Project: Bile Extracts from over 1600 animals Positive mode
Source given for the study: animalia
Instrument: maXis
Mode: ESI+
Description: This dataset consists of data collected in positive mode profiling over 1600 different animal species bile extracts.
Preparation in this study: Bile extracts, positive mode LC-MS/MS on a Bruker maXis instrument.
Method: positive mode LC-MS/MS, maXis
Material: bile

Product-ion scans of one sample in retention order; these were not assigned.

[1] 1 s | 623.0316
mz,intensity
125.9908,4
269.9409,4
287.9472,4
289.9446,8
290.9241,4
291.9396,4
311.9523,3
329.9538,4
331.9556,11
333.9458,4
349.9619,4
351.9614,9
353.9566,6
373.9629,4
393.9707,21
395.9670,4
413.9760,13
415.9742,13
455.9876,21
457.9805,4
475.9956,23
477.9883,39
478.9803,4
540.0049,100
541.0110,10
558.0162,34
559.0309,4
623.0325,89

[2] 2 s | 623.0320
mz,intensity
269.9360,5
287.9499,6
289.9421,8
290.9255,4
291.9384,5
329.9576,4
331.9547,15
333.9489,5
349.9659,4
351.9624,8
353.9542,6
373.9671,4
391.9772,4
393.9728,25
411.9860,4
413.9763,15
415.9742,14
416.9537,4
455.9849,21
457.9836,8
475.9949,26
477.9895,44
478.9810,5
540.0052,100
541.0109,13
558.0172,35
559.0163,4
623.0309,89

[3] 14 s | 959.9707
mz,intensity
104.1083,45
106.9504,7
158.9614,19
166.8814,6
174.9381,8
221.0173,27
226.9517,36
236.9860,9
242.9249,37
280.0923,100
281.0747,6
296.0661,19
310.9151,7
348.0694,15
362.9354,5
378.9016,8
402.9194,10
408.9157,8
416.0770,5
430.9117,16
446.8954,11
484.0632,7
486.8947,6
491.9952,6
498.9131,6
540.8851,7
551.9988,5
634.8637,5

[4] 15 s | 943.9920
mz,intensity
104.0787,8
104.1072,50
126.0887,4
190.8991,4
198.9776,6
220.9867,6
221.0204,20
226.9535,20
236.9798,5
237.0043,5
242.9235,19
272.9440,4
280.0280,7
280.0902,100
281.0934,7
296.0634,29
302.0779,4
310.9205,4
348.0751,7
362.9251,6
364.0470,4
378.9008,4
430.9021,8
446.9263,3
528.9102,4
537.1967,5
566.8717,6
582.8406,4

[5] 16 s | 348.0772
mz,intensity
104.1060,19
198.9739,4
221.0178,100
222.0215,4
280.0923,21
281.0857,2

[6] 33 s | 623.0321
mz,intensity
125.9916,4
245.9394,4
248.9813,5
269.9415,4
289.9417,7
290.9260,5
311.9525,4
331.9529,12
333.9525,4
351.9597,10
352.9431,5
353.9561,5
373.9615,5
391.9756,4
393.9722,23
395.9659,4
413.9784,12
415.9719,18
455.9879,18
457.9857,6
475.9930,21
477.9881,37
478.9873,5
540.0065,100
541.0081,14
558.0150,33
559.0237,5
623.0336,85

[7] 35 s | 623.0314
mz,intensity
269.9401,4
287.9497,5
289.9421,10
290.9271,4
291.9399,6
309.9502,5
329.9561,4
331.9525,16
333.9511,5
349.9611,4
351.9620,10
352.9499,4
353.9608,6
371.9665,4
373.9645,5
393.9713,29
413.9760,18
415.9746,17
416.9570,5
455.9892,25
457.9780,7
475.9935,26
477.9885,40
478.9893,6
540.0049,100
541.0043,12
558.0158,37
623.0322,96

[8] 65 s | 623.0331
mz,intensity
125.9913,4
247.9312,4
269.9386,5
289.9423,7
290.9290,4
291.9406,6
329.9553,4
331.9540,16
333.9400,5
351.9590,12
353.9553,5
371.9693,5
373.9635,6
391.9724,4
393.9711,23
395.9693,4
413.9773,17
415.9703,16
455.9866,23
457.9845,7
475.9931,23
477.9886,44
478.9864,6
540.0070,100
541.0111,13
558.0134,34
559.0208,4
623.0313,96

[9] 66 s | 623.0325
mz,intensity
125.9922,4
269.9395,4
287.9488,5
289.9419,8
290.9307,6
291.9412,4
292.9215,4
329.9536,4
331.9519,15
333.9507,4
351.9571,8
353.9568,7
373.9612,4
393.9712,22
395.9686,4
413.9780,13
415.9701,15
416.9618,4
455.9879,23
457.9856,7
475.9934,23
477.9907,42
478.9939,4
540.0063,100
541.0089,10
558.0157,37
559.0189,4
623.0314,94

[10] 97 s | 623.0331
mz,intensity
125.9910,5
269.9343,5
287.9486,5
289.9424,7
290.9292,5
291.9386,6
329.9559,5
331.9518,12
333.9492,4
349.9633,3
351.9604,9
352.9439,4
353.9556,4
373.9651,6
393.9697,23
395.9647,5
413.9777,16
415.9728,15
455.9862,21
457.9817,8
475.9937,23
477.9879,37
478.9836,4
540.0061,100
541.0093,11
558.0170,30
559.0230,4
623.0311,87

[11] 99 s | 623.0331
mz,intensity
248.9828,4
269.9366,5
287.9492,4
289.9445,8
290.9237,4
291.9403,5
292.9252,4
311.9510,5
329.9581,4
331.9528,12
351.9629,8
353.9579,5
373.9659,5
391.9748,4
393.9698,23
413.9765,16
415.9703,14
416.9579,4
455.9894,24
457.9803,6
475.9929,24
477.9894,42
478.9961,5
540.0071,100
541.0078,15
558.0148,36
559.0172,4
623.0327,98

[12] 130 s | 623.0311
mz,intensity
247.9333,4
269.9375,4
287.9489,5
289.9438,7
309.9549,4
329.9556,6
331.9537,15
333.9494,4
349.9619,4
351.9595,10
353.9565,4
373.9695,4
393.9700,23
395.9696,4
411.9771,4
413.9747,15
415.9729,14
455.9868,22
457.9820,6
475.9919,24
477.9888,44
478.9860,5
540.0059,100
541.0122,13
557.9291,4
558.0152,37
559.0233,5
623.0312,92

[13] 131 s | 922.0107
mz,intensity
301.1331,2
319.9412,1
337.1179,1
565.9561,1
677.9333,1
677.9684,1
678.9569,1
719.8961,1
790.0002,2
791.0110,1
874.7287,1
922.0154,100

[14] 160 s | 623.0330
mz,intensity
125.9912,5
287.9506,4
289.9459,4
290.9246,4
291.9430,4
311.9495,4
329.9575,5
331.9504,11
333.9491,4
351.9598,10
353.9555,5
373.9669,5
393.9690,22
395.9680,4
413.9789,15
415.9722,14
416.9522,3
455.9858,14
457.9778,7
475.9911,20
477.9897,33
478.9904,6
540.0070,97
541.0147,12
558.0157,32
559.0256,4
623.0332,100

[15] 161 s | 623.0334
mz,intensity
125.9921,4
204.9744,4
269.9374,4
287.9451,6
289.9363,6
290.9267,6
291.9402,5
292.9217,4
329.9614,5
331.9548,13
333.9490,5
351.9602,12
353.9570,4
393.9709,26
395.9663,5
413.9760,15
415.9750,16
416.9562,4
455.9880,21
457.9845,6
475.9939,24
477.9891,41
478.9837,6
540.0048,100
541.0086,13
558.0210,31
559.0220,4
623.0325,92

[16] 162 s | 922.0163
mz,intensity
104.1045,1
105.1051,1
301.0385,4
301.0731,10
302.0748,3
339.1790,1
349.0435,1
438.8897,1
622.0523,1
677.8758,1
677.9998,1
790.0278,1
922.0126,100

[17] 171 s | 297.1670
mz,intensity
95.0742,4
105.0685,4
107.0925,4
115.8689,3
117.0428,4
119.0821,4
136.1217,3
137.0644,3
139.0677,3
149.1352,4
151.0899,3
161.0302,3
161.0977,5
165.0663,5
184.0736,5
186.1126,3
189.0386,3
205.0881,3
207.0860,3
219.0445,3
221.1219,3
239.1220,12
255.0545,3
261.1122,4
278.1434,3
279.1490,11
280.1090,4
297.1689,100

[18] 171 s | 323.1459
mz,intensity
96.0584,4
98.0586,5
135.1163,4
142.0816,4
160.0878,5
163.0892,5
170.1250,6
172.0273,4
179.1067,4
181.0947,8
184.0622,5
192.1162,4
200.1434,5
208.0563,4
208.1542,4
209.0789,4
220.1285,5
263.1348,5
272.0780,4
273.0791,4
305.1348,19
307.1545,16
321.1343,4
323.1438,100

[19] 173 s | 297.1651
mz,intensity
98.0753,4
121.1068,4
135.0829,4
141.0689,4
145.1023,5
159.0820,5
181.0904,4
184.0721,6
187.0938,4
192.1453,6
193.1115,4
197.0556,4
203.1748,4
210.0848,4
221.1171,4
227.0678,5
234.1071,4
237.0535,3
239.1209,12
241.0838,3
259.0852,4
271.0580,4
272.0382,4
279.1626,5
280.1630,4
285.0986,4
295.1483,7
297.1623,100

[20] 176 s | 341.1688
mz,intensity
105.0364,11
138.0538,34
152.0685,21
153.0515,5
180.0213,9
180.0662,100
181.0709,8
184.0778,5
185.0507,5
197.0973,5
198.0777,11
213.0421,5
221.1241,5
240.0663,5
240.1048,15
241.0829,5
245.0731,18
246.0826,5
281.0901,5
283.0923,5
298.0505,6
301.0893,6
309.1666,6
323.1872,7
335.2026,7
339.1002,7
339.1399,7
341.1643,7

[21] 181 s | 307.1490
mz,intensity
97.0663,10
106.0782,4
107.0877,4
123.0825,6
162.0745,3
167.0241,4
171.1087,4
177.0221,4
200.9594,4
227.1545,4
255.0623,3
267.1584,4
271.1446,4
276.1420,3
277.0305,4
289.1360,14
290.1350,4
305.1325,10
307.1504,100

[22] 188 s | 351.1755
mz,intensity
123.0764,32
147.0872,30
158.0862,35
161.0977,39
173.0923,35
175.1134,59
187.0400,29
191.0987,37
215.0711,32
228.9779,29
233.1040,29
245.0134,36
249.1158,63
269.1162,29
273.1188,39
289.1945,28
291.1588,44
293.1331,100
331.1596,29
333.1737,48
335.1773,78
349.1403,47

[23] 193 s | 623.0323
mz,intensity
269.9385,4
287.9503,5
289.9441,5
290.9285,3
291.9346,4
323.1454,4
329.9612,4
331.9532,12
351.9619,10
353.9541,7
373.9637,5
393.9697,23
395.9668,6
413.9753,15
415.9693,14
416.9601,4
455.9871,19
457.9834,7
475.9946,23
476.9911,4
477.9878,35
478.9788,5
494.0078,3
540.0046,100
541.0088,15
558.0189,37
559.0220,5
623.0316,89

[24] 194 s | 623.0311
mz,intensity
125.9936,4
287.9484,6
289.9459,6
291.9372,6
309.9503,4
311.9466,5
323.1451,6
329.9583,5
331.9536,13
351.9494,7
352.9455,4
353.9569,7
373.9653,6
391.9734,4
393.9721,26
395.9657,5
413.9771,17
415.9709,14
455.9854,23
457.9868,8
475.9948,24
477.9894,41
478.9867,5
540.0073,100
541.0052,12
558.0194,40
559.0206,5
623.0305,78

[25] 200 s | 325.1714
mz,intensity
98.9858,5
107.0890,3
111.0854,3
119.0882,3
126.0847,4
135.0791,4
136.0290,3
136.0751,55
137.0736,4
149.1334,3
153.0830,3
159.0794,2
164.0708,100
165.0763,18
166.0749,3
182.0781,14
184.0771,4
185.0933,4
185.1274,3
209.0420,4
209.1280,3
213.0473,3
228.0860,3
248.9794,2
260.1277,3
265.1316,4
323.1418,11
323.1774,5

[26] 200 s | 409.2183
mz,intensity
104.1061,4
144.0955,5
150.0851,5
151.0720,7
159.1205,4
164.1014,4
184.0697,5
223.0903,5
231.1339,5
233.0692,4
251.1285,6
274.1064,4
285.1615,6
300.0880,4
346.1642,4
351.1247,7
389.1722,6
390.1895,5
391.1797,8
391.2186,21
392.1988,13
393.1907,9
393.2220,18
394.2261,10
407.1098,4
407.1984,49
407.2627,5
409.2152,100

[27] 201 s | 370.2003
mz,intensity
104.0849,3
104.1103,14
105.1119,3
125.0005,11
149.1007,2
175.1168,3
184.0737,100
185.0770,6
187.1323,11
189.1239,2
352.1889,2
370.2018,7

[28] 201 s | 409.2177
mz,intensity
109.0610,11
153.0950,5
181.0555,7
184.0721,7
193.0550,6
220.1213,5
229.0819,6
236.1217,6
239.1091,7
245.1170,7
251.1291,6
252.0840,6
299.1610,5
305.1268,5
309.1679,5
335.1774,6
337.1886,6
351.1856,5
389.1245,6
389.1884,15
390.1753,8
391.2037,34
392.2096,9
393.1779,9
393.2222,23
394.2079,10
407.2040,71
409.2166,100

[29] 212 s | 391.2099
mz,intensity
99.0482,3
101.0604,4
109.0683,4
113.0517,3
121.0664,3
171.0968,3
174.1011,3
178.0370,5
184.0771,5
189.0296,3
194.0134,3
206.0412,3
208.0492,3
229.1273,4
241.0721,4
249.0925,3
282.1089,3
295.1628,3
329.1820,3
373.2054,18
374.1415,3
374.2009,6
375.1438,3
375.1902,6
375.2185,4
389.1223,3
389.1897,15
391.2084,100

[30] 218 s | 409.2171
mz,intensity
149.0958,4
151.0806,4
153.0619,4
157.0853,4
166.1010,4
173.1033,4
173.1345,4
184.0743,7
191.1042,4
215.0951,4
221.1342,3
227.1408,5
235.1350,3
249.1389,5
251.1208,5
295.1021,3
335.1917,5
349.1691,7
353.1741,3
365.1821,4
389.1636,7
389.1907,10
391.2093,24
392.1791,4
393.2217,5
407.1347,7
407.2010,56
409.2171,100

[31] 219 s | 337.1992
mz,intensity
109.0696,7
119.0833,7
131.0832,15
135.0818,10
136.0813,10
149.0984,9
158.0919,7
159.0807,8
159.1204,9
161.1391,7
164.0678,8
165.0114,8
173.1238,9
175.0776,9
184.0706,14
195.0199,6
195.0780,9
199.1141,7
200.0705,9
227.1377,7
261.1414,10
289.1792,8
307.1633,7
319.1982,16
321.1581,7
335.0949,12
335.1795,34
337.1964,100

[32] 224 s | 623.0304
mz,intensity
125.9924,4
184.0710,4
269.9380,6
289.9415,7
290.9253,5
291.9352,5
309.9516,4
311.9493,4
329.9574,4
331.9538,13
333.9460,4
351.9602,12
353.9545,5
373.9611,4
393.9691,26
395.9682,5
413.9765,13
415.9733,13
455.9865,21
457.9876,8
475.9950,27
477.9875,34
478.9791,4
540.0052,100
541.0100,13
558.0165,30
559.0232,5
623.0336,92

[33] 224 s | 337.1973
mz,intensity
105.0711,4
109.0681,4
135.0808,3
136.0738,10
137.1083,3
143.0881,3
145.0818,3
149.0785,5
149.0967,3
151.0814,5
157.0994,3
164.0700,23
170.0231,3
173.1071,4
173.1280,3
179.1052,3
183.1080,4
184.0654,3
185.0151,4
195.1198,3
196.0960,9
206.1190,3
271.1581,3
317.1724,4
319.1389,4
319.1925,8
335.1833,21
337.1954,100

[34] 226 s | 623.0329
mz,intensity
184.0726,4
204.9729,5
247.9326,4
269.9366,4
287.9539,5
289.9465,10
290.9287,4
291.9374,4
311.9487,4
329.9603,5
331.9531,12
351.9601,8
353.9540,5
373.9639,5
393.9703,29
395.9646,5
413.9741,17
415.9723,15
416.9575,5
455.9867,20
457.9817,5
475.9928,25
477.9900,43
478.9838,7
540.0046,100
541.0084,16
558.0184,36
623.0311,93

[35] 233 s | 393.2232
mz,intensity
99.0475,4
119.0745,4
126.0205,3
133.0988,4
151.0986,3
159.1188,4
165.0441,3
169.0997,5
182.1125,3
199.1473,4
205.1164,4
209.1103,3
211.0905,4
215.1424,3
235.1645,4
249.1501,4
251.1216,9
252.1263,4
335.1845,9
373.1997,17
375.2144,10
376.2214,4
377.2076,11
377.2376,14
391.0771,3
391.1299,9
391.2080,79
393.2192,100

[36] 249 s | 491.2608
mz,intensity
131.0863,4
133.1023,5
145.1041,4
147.0804,3
157.1076,4
171.0869,4
184.0757,6
201.1328,4
211.1501,8
221.1384,4
225.1545,5
237.1632,5
269.1806,5
291.1522,4
305.2383,4
315.1515,4
315.2404,4
335.1746,7
393.2170,4
447.2560,4
457.2663,3
471.2290,4
473.2552,14
474.2333,5
475.2545,8
489.2057,10
489.2472,16
491.2589,100

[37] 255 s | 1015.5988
mz,intensity
319.2426,3
337.2522,16
338.2568,5
462.2662,100
463.2686,29
464.2696,11
465.2685,3
480.2766,35
481.2805,10
482.2818,4
498.2862,20
499.2901,4
516.2945,5

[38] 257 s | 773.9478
mz,intensity
319.2427,3
337.2502,18
338.2509,4
462.2659,100
463.2695,30
464.2698,10
480.2759,48
481.2813,14
482.2779,4
498.2853,27
499.2908,8
500.2906,3
516.2980,10
517.3013,4
538.2811,4

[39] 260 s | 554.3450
mz,intensity
104.1082,16
124.9995,4
148.0023,2
184.0733,100
185.0785,7
199.9875,4
258.1035,2
518.1724,2
518.2390,3
518.3175,4
534.2131,3
536.2371,13
536.3244,4
537.2304,5
537.3405,3
551.2957,2
551.3285,3
552.2249,6
552.3038,4
554.3514,4

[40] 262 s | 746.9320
mz,intensity
126.0223,14
337.2510,6
355.2631,9
356.2653,3
462.2669,12
463.2697,4
464.2812,5
480.2767,100
481.2807,30
482.2786,9
498.2858,27
499.2905,8
500.2905,3

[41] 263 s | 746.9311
mz,intensity
126.0219,15
337.2507,7
338.2555,3
355.2629,9
356.2682,3
462.2649,10
463.2708,4
464.2799,8
465.2880,2
480.2763,100
481.2812,32
482.2777,9
498.2887,27
499.2914,8
500.2904,3

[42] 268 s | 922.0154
mz,intensity
159.1126,1
173.0932,1
184.0728,2
189.1247,1
203.1734,1
245.1639,1
295.1669,1
299.1240,1
300.1889,4
301.2269,1
354.1574,2
368.1856,1
377.1686,1
462.2757,3
463.3002,1
464.2795,11
465.2883,3
486.2491,1
498.2914,1
504.2822,1
520.2377,2
522.1967,1
622.0538,2
678.1710,1
789.9466,2
789.9977,3
901.4936,2
922.0131,100

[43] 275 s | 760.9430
mz,intensity
148.0034,4
184.0715,3
339.2627,3
354.1727,2
464.2808,100
465.2850,27
466.2832,10
482.2902,12
483.2940,4
486.2654,22
487.2639,6
500.2964,4
504.2729,26
505.2788,8
506.2800,3
522.2855,59
523.2893,18
524.2867,5

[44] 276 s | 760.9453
mz,intensity
148.0062,4
184.0736,3
339.2629,3
464.2822,100
465.2855,28
466.2829,8
467.2855,3
482.2901,15
483.2959,5
484.3023,2
486.2652,28
487.2711,7
488.2613,2
500.3018,3
504.2746,27
505.2751,9
506.2724,3
522.2849,59
523.2893,17
524.2889,4

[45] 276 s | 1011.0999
mz,intensity
462.2659,2
464.2826,100
465.2845,30
466.2804,9
482.2022,2
482.2937,40
483.2964,11
484.2933,3
486.2582,3
498.2899,3
500.3066,17
501.3057,5
502.3094,2
504.2780,10
512.2735,2
520.2748,2
522.2865,97
523.2899,28
524.2854,11
525.2944,3
999.5273,2
999.5975,11
1000.6110,7
1001.6140,3

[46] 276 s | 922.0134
mz,intensity
119.0872,1
122.1047,1
183.0839,1
184.0576,1
186.1409,1
208.0671,1
276.1525,1
277.1631,1
339.2595,1
358.1681,1
387.2373,1
401.1966,1
404.2643,1
464.2829,10
465.2966,4
466.2404,1
466.2879,1
467.2817,1
482.2765,1
491.2576,1
491.2911,1
502.2384,1
522.2862,1
789.8989,1
790.0010,3
922.0114,100

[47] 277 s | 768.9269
mz,intensity
201.1618,2
208.0627,2
215.1791,2
339.2624,6
464.2816,100
465.2863,32
466.2845,6
467.2777,3
482.2865,9
486.2628,6
487.2572,2
502.2195,4
503.2363,2
504.2714,7
522.2876,22
523.2900,3

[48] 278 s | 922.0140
mz,intensity
159.0768,1
159.1175,1
175.1174,1
184.0739,1
271.2043,1
339.2816,1
369.2393,1
420.2751,1
421.2076,1
421.2618,1
462.2404,1
464.1751,1
464.2083,1
464.2824,15
465.2776,3
466.2281,1
466.2656,1
482.2808,1
486.2713,1
504.2504,1
504.2861,2
506.2788,1
523.2746,1
565.9774,1
622.0050,1
789.9940,2
920.4523,1
922.0087,100

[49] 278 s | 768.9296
mz,intensity
126.0215,2
201.1669,4
208.0635,2
339.2639,5
342.1753,2
464.2805,100
465.2851,26
466.2826,10
467.2892,3
482.2944,8
483.3046,3
486.2650,9
502.2292,9
503.2378,2
504.2754,10
522.2871,28
523.2924,6
544.2752,4

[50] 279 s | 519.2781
mz,intensity
126.0236,9
147.1179,4
148.0042,59
149.1351,3
161.1347,4
163.1480,3
175.1482,7
201.1661,13
202.1701,3
208.0654,12
215.1824,9
288.1254,4
302.1395,4
314.1369,4
321.2548,5
339.2672,16
340.2688,5
354.1698,4
361.2444,6
382.2052,4
464.2817,71
465.2858,23
466.2848,9
486.2633,100
487.2680,8
502.2304,36
503.2334,13
504.2740,18

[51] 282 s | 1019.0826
mz,intensity
464.2824,56
465.2879,18
466.2869,6
482.2943,23
483.2949,10
484.2961,4
500.3026,28
501.3017,10
502.2971,4
504.2784,10
505.2851,4
520.2720,4
522.2858,100
523.1930,2
523.2900,28
524.2925,7
544.2595,6
545.2644,2
999.6157,4
1000.6079,2
